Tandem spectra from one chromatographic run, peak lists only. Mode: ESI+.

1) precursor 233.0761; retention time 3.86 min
98.9732   35% / 138.9799   65% / 139.0832   40% / 177.0045   90% / 200.1517   75% /
213.1163   100%

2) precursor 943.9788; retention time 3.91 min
299.0854   71% / 325.9032   65% / 352.8958   75% / 474.9941   100% / 527.8508   63% /
547.8875   63% / 553.1598   78% / 583.7693   73% / 656.7774   75% / 695.1799   67% /
747.5853   75% / 769.1247   65% / 776.7163   69% / 816.6608   63%

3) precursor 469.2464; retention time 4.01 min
95.0527   100% / 102.0722   100% / 161.0561   52% / 171.1384   72% / 175.0952   59% /
192.9529   8% / 242.7652   66% / 308.8216   34% / 333.9612   25% / 353.9920   38% /
362.1040   36% / 394.8340   69%

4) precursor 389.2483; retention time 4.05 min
153.9256   29% / 175.9232   24% / 205.1270   21% / 219.0732   23% / 227.0773   66% /
227.1293   21% / 228.0782   27% / 230.1116   28% / 289.8759   31% / 291.8463   23% /
300.8952   30% / 313.8965   26% / 341.2423   24% / 389.2506   100%

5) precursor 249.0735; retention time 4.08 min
119.0488   38% / 131.0505   45% / 149.0702   52% / 162.0698   100% / 163.0705   51% /
172.1109   30% / 190.0664   33% / 191.0679   58% / 194.9053   45% / 203.0739   53% /
219.0731   35% / 234.0592   22%

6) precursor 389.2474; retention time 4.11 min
149.0192   47% / 175.9786   40% / 186.0923   49% / 211.0035   29% / 217.0569   35% /
227.0709   42% / 230.9244   50% / 241.0997   61% / 242.0927   34% / 261.0332   50% /
307.2427   28% / 312.9415   34% / 323.0525   47% / 389.2457   100%

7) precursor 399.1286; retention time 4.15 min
136.0089   12% / 160.1252   10% / 180.0999   9% / 199.0436   11% / 224.9355   10% /
251.1027   10% / 260.9460   11% / 271.0407   8% / 282.7075   10% / 291.0032   8% /
294.9037   8% / 319.6736   8% / 356.6928   12% / 399.1316   100%

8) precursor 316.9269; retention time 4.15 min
105.0371   15% / 116.0256   15% / 121.0292   100% / 122.0248   30% / 146.0359   41% /
162.0299   35% / 194.8958   34% / 195.8999   27% / 201.0395   45% / 214.1867   41% /
229.1581   36% / 242.9292   21% / 257.2713   29%

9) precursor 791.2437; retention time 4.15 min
98.9474   14% / 237.0862   22% / 365.9274   15% / 399.1397   27% / 400.1341   18% /
415.1069   100% / 416.0999   53% / 417.1187   29% / 433.1115   21% / 476.7908   16% /
480.8367   15% / 638.2298   16% / 665.0602   19% / 731.0354   14%

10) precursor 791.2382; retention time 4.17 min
99.8602   39% / 235.1657   18% / 282.0888   25% / 287.3581   32% / 349.0101   21% /
383.8612   24% / 399.1342   40% / 401.2505   22% / 415.1042   100% / 416.1156   27% /
638.0799   25% / 680.8488   31% / 685.0619   20% / 758.9187   29%

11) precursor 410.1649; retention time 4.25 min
120.0832   71% / 121.1032   63% / 146.0614   52% / 174.0826   52% / 175.0849   87% /
176.0894   54% / 191.0692   48% / 191.0874   47% / 224.1066   49% / 227.0661   41% /
230.0781   41% / 245.0923   100% / 246.1008   50% / 247.0665   42%

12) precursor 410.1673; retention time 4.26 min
103.0558   31% / 120.0811   100% / 132.0820   27% / 146.0649   30% / 163.0908   27% /
174.0879   30% / 175.0833   50% / 179.0040   25% / 191.0788   51% / 201.0849   26% /
202.0844   43% / 217.0995   43% / 245.0898   60% / 254.0764   26%

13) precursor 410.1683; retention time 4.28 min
96.0566   30% / 98.8822   31% / 120.0811   100% / 132.0852   63% / 146.0594   71% /
163.0860   32% / 174.0958   32% / 175.0875   72% / 176.0965   30% / 191.0836   57% /
221.0977   32% / 245.0061   31% / 245.0964   46% / 322.3412   29%

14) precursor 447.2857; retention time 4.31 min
158.9363   30% / 172.0430   20% / 177.8873   28% / 178.9614   25% / 237.0895   24% /
240.9358   20% / 300.8224   24% / 314.1996   16% / 327.2193   18% / 342.8838   11% /
363.0437   27% / 408.3827   28% / 439.7229   21% / 447.2912   100%

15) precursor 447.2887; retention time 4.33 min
97.9837   65% / 149.0386   88% / 166.0884   100% / 197.0160   65% / 225.1179   68% /
229.0288   82% / 272.2059   68% / 280.1469   93% / 285.1224   61% / 342.0624   86% /
345.0690   63% / 351.8606   60% / 375.8435   75% / 390.1456   60%

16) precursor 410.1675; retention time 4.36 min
103.0498   39% / 120.0818   77% / 132.0814   39% / 137.0510   39% / 146.0629   70% /
162.9790   39% / 163.0824   42% / 174.1019   42% / 175.0888   47% / 176.0975   46% /
203.0891   60% / 217.1060   41% / 245.0921   100% / 344.9952   40%

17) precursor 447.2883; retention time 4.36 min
135.0059   8% / 157.0800   7% / 219.0113   13% / 235.1018   13% / 249.9626   13% /
277.9924   17% / 316.9611   13% / 329.1232   11% / 330.8767   10% / 369.9556   10% /
423.2136   9% / 428.4937   7% / 445.2914   10% / 447.2930   100%

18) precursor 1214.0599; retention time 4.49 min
189.0390   27% / 219.0939   37% / 289.1428   38% / 293.0749   100% / 294.0812   32% /
361.1581   38% / 475.2503   40% / 661.3456   34% / 686.8720   30% / 723.7636   32% /
765.9821   27% / 805.2520   29% / 902.0098   28% / 1189.2317   36%

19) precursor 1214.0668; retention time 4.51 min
199.9521   36% / 261.1138   34% / 266.1713   39% / 293.0787   100% / 295.1847   51% /
445.1868   39% / 490.9149   35% / 615.0356   42% / 630.9819   43% / 720.8270   36% /
765.7617   35% / 784.9031   34% / 848.7126   36% / 914.1187   57%

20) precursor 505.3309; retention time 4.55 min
165.9166   14% / 185.1702   17% / 241.0903   18% / 261.1111   18% / 262.0631   13% /
307.1171   16% / 327.9543   15% / 331.2062   12% / 356.1146   15% / 410.0415   13% /
451.4274   19% / 476.3221   13% / 489.7949   15% / 505.3359   100%

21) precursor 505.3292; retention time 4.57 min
204.0026   6% / 268.1296   8% / 288.9736   7% / 293.0002   7% / 308.9198   7% /
313.1988   6% / 332.0945   8% / 333.0201   9% / 347.7773   7% / 433.8873   8% /
445.8907   7% / 485.7206   8% / 503.3176   7% / 505.3349   100%

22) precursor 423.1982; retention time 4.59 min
146.0218   29% / 153.0355   23% / 172.1163   23% / 192.1936   34% / 192.8840   29% /
207.9473   38% / 212.2400   20% / 265.1021   100% / 270.9332   23% / 291.8362   23% /
293.0997   38% / 310.8468   20% / 317.0535   26% / 339.0620   26%

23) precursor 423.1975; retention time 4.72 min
103.0551   39% / 120.0892   16% / 129.1371   17% / 146.0234   39% / 146.0627   15% /
163.0533   35% / 226.0658   18% / 245.0871   17% / 247.0918   17% / 265.0990   100% /
266.1003   49% / 275.0768   17% / 293.0998   28% / 336.1619   17%

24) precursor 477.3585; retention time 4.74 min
163.9995   17% / 224.9150   21% / 249.0415   22% / 250.1792   100% / 251.1781   26% /
252.1797   41% / 254.8893   18% / 263.8706   19% / 281.0738   22% / 307.0055   20% /
321.1740   28% / 323.0779   21% / 403.0430   20% / 449.3916   17%

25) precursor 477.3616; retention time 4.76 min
165.8296   15% / 250.1768   100% / 251.1808   18% / 266.1354   16% / 268.0643   12% /
276.8554   11% / 288.1789   11% / 315.0718   12% / 328.9247   13% / 350.0338   17% /
364.0724   19% / 393.2025   12% / 417.2876   12% / 418.7322   11%

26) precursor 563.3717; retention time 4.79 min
237.0223   7% / 238.9782   6% / 293.0444   7% / 334.8457   7% / 337.1076   11% /
373.1208   6% / 483.2278   6% / 485.9617   6% / 491.4528   7% / 495.4362   6% /
504.1528   7% / 538.0602   6% / 561.8253   6% / 563.3729   100%

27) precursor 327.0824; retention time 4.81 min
107.0497   72% / 135.0013   42% / 152.0658   66% / 167.9534   51% / 179.0813   42% /
184.0874   57% / 196.0897   57% / 212.0787   58% / 225.0545   54% / 240.0773   65% /
253.0528   46% / 253.0859   65% / 271.0923   100% / 299.0942   57%

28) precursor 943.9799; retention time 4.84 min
268.0741   34% / 281.0672   32% / 314.0375   37% / 381.2457   35% / 382.9731   34% /
400.1195   41% / 420.1875   100% / 462.9817   36% / 505.0201   38% / 508.1738   57% /
583.6683   32% / 611.0092   42% / 624.8721   32% / 652.7489   33%

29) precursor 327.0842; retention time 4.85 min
165.0552   64% / 169.0623   53% / 184.0851   68% / 194.0550   44% / 197.0555   67% /
197.1392   42% / 200.0787   43% / 209.0624   60% / 212.0824   57% / 213.1055   43% /
225.0563   68% / 225.0885   48% / 240.0727   84% / 271.0953   100%

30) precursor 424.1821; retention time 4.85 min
103.0553   31% / 132.0964   12% / 145.0397   12% / 146.0254   100% / 153.0232   14% /
163.0526   32% / 247.0793   16% / 260.9754   12% / 265.0978   85% / 266.1006   21% /
267.1101   14% / 278.8158   13% / 341.2313   12% / 363.1010   13%

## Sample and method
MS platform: maXis
Preparation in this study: Compounds diluted from 10 mM DMSO stock to 10 µM in methanol; Kinetex C18 column, 7 min water-acetonitrile gradient with 0.1% formic acid; maXis qTOF, positive ESI, data-dependent MS/MS.
Sample: method: Bruker maXis qTOF, positive ESI, C18 reversed phase LC-MS/MS; run type: standard; material: natural product library compound MLS000863647
Project: NIH Natural Products Library
